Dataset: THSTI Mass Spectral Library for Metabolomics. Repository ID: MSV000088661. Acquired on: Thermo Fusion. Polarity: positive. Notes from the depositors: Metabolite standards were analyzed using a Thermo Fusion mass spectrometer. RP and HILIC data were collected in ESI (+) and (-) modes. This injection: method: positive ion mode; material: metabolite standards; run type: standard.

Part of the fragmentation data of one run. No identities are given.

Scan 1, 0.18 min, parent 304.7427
strong (>30%): 112.8955 113.0595
medium (5-30%): 73.0406 101.9048 114.8931 148.1346

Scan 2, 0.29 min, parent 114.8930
strong (>30%): 69.0698 72.0806 74.0963 79.0542 96.0807 97.0646
medium (5-30%): 93.0187 110.1074

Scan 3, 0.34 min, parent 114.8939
strong (>30%): 67.8836 69.0699 72.0806 74.0600 74.0963 79.0540 80.0574 83.8733 96.0805 102.8913 112.9377

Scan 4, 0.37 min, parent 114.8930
strong (>30%): 54.9875 71.0150 72.0806 74.0963 79.0541 96.0808 97.0648 100.8890 101.0597

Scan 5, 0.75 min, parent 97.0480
strong (>30%): 97.0477
medium (5-30%): 79.0371
weak (<5%): 78.0338

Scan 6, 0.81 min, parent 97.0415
strong (>30%): 79.0372
medium (5-30%): 78.0338

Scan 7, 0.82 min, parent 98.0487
strong (>30%): 78.0339 96.0444 98.0484 98.0510
medium (5-30%): 79.0373 80.0404

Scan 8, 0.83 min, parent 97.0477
strong (>30%): 97.0477
medium (5-30%): 79.0372
weak (<5%): 78.0338

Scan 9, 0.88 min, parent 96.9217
strong (>30%): 78.0338
medium (5-30%): 79.0372

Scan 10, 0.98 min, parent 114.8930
strong (>30%): 69.0697 72.0808 79.0541 96.0806

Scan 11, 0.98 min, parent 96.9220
strong (>30%): 78.0339
medium (5-30%): 79.0372

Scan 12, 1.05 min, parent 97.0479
strong (>30%): 97.0478
medium (5-30%): 79.0370
weak (<5%): 52.9076 55.0163 77.9984 78.0337
